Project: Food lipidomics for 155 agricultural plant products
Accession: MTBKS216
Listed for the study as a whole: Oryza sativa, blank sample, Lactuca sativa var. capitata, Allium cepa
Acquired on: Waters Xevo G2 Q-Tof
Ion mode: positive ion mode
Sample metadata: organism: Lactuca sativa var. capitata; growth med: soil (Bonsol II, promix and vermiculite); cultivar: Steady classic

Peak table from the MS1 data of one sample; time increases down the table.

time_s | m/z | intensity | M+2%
2 | 190.9548 | 6.9e2 | -
3 | 182.9915 | 3.2e2 | -
5 | 207.1596 | 3.7e2 | -
5 | 118.0884 | 4.0e2 | -
6 | 155.9741 | 3.1e2 | -
6 | 188.9582 | 5.8e2 | -
6 | 197.0104 | 3.4e2 | -
6 | 144.9873 | 5.6e2 | -
7 | 188.9614 | 7.4e2 | -
7 | 144.9831 | 1.5e3 | -
8 | 170.1355 | 5.4e2 | -
8 | 190.9607 | 7.2e2 | -
9 | 149.9328 | 9.5e2 | -
10 | 129.1003 | 3.2e2 | -
11 | 171.1529 | 3.1e2 | -
11 | 147.9273 | 5.7e2 | -
12 | 147.9326 | 7.9e2 | -
12 | 149.9334 | 6.8e2 | -
12 | 146.9823 | 5.8e2 | -
12 | 144.9867 | 9.3e2 | -
12 | 170.1291 | 7.0e2 | -
13 | 171.1485 | 3.6e2 | -
13 | 146.9843 | 4.7e2 | -
13 | 197.0009 | 3.2e2 | -
14 | 365.1120 | 8.2e2 | -
14 | 184.0825 | 8.1e2 | -
14 | 457.1498 | 4.4e2 | -
14 | 149.9365 | 4.1e2 | -
14 | 263.0177 | 3.7e2 | -
15 | 431.1349 | 8.3e2 | -
15 | 145.0538 | 7.8e2 | -
15 | 325.1132 | 7.2e2 | -
15 | 241.2064 | 7.1e2 | -
15 | 123.0565 | 3.4e2 | -
15 | 430.1879 | 1.0e3 | -
15 | 337.1110 | 5.8e2 | -
15 | 483.1213 | 3.3e2 | -
15 | 602.2163 | 6.9e2 | -
15 | 622.1432 | 6.6e2 | -
15 | 734.2459 | 6.4e2 | -
15 | 429.1499 | 5.0e2 | -
15 | 194.1171 | 4.8e2 | -
15 | 130.0531 | 4.2e2 | -
15 | 140.0710 | 3.0e2 | -
15 | 411.1085 | 1.3e3 | -
15 | 104.1091 | 1.3e3 | -
15 | 163.0625 | 6.4e2 | -
15 | 122.9258 | 6.2e2 | -
15 | 170.1351 | 4.1e2 | -
15 | 521.0882 | 3.4e2 | -
15 | 134.1194 | 3.1e2 | -
16 | 184.0857 | 7.6e2 | -
16 | 425.1543 | 7.5e2 | -
16 | 189.0585 | 5.0e2 | -
16 | 220.0315 | 3.8e2 | -
16 | 565.1683 | 7.9e2 | -
16 | 409.1760 | 4.6e2 | -
16 | 193.0909 | 3.7e2 | -
16 | 143.0325 | 3.0e2 | -
16 | 413.1249 | 1.1e3 | -
16 | 195.1228 | 7.4e2 | -
16 | 268.1084 | 6.1e2 | -
16 | 163.1208 | 5.0e2 | -
16 | 449.1047 | 3.3e2 | -
16 | 256.1338 | 3.0e2 | -
16 | 180.0882 | 1.1e3 | -
16 | 213.1100 | 5.8e2 | -
16 | 382.0926 | 4.3e2 | -
17 | 292.0513 | 7.4e2 | -
17 | 307.0868 | 7.1e2 | -
17 | 331.0753 | 5.7e2 | -
17 | 151.0962 | 4.4e2 | -
17 | 171.0312 | 4.4e2 | -
17 | 289.0313 | 4.0e2 | -
17 | 412.1446 | 3.7e2 | -
17 | 395.0744 | 3.6e2 | -
17 | 235.0873 | 3.0e2 | -
17 | 259.0232 | 1.1e3 | -
17 | 336.1164 | 9.4e2 | -
17 | 425.1653 | 8.6e2 | -
17 | 331.1208 | 7.0e2 | -
17 | 135.1035 | 6.2e2 | -
17 | 295.0938 | 5.9e2 | -
17 | 211.0958 | 3.9e2 | -
17 | 189.0397 | 1.1e3 | -
17 | 387.1425 | 9.5e2 | -
17 | 431.1629 | 7.0e2 | -
17 | 305.1002 | 6.9e2 | -
17 | 337.1072 | 5.9e2 | -
17 | 263.0163 | 5.2e2 | -
17 | 239.0715 | 4.7e2 | -
17 | 157.0842 | 3.6e2 | -
18 | 190.1005 | 1.5e3 | -
18 | 130.1601 | 1.1e3 | -
18 | 198.0963 | 5.8e2 | -
18 | 359.1120 | 5.5e2 | -
18 | 413.1634 | 5.4e2 | -
18 | 271.1858 | 4.9e2 | -
18 | 500.1549 | 3.8e2 | -
18 | 305.0672 | 8.7e2 | -
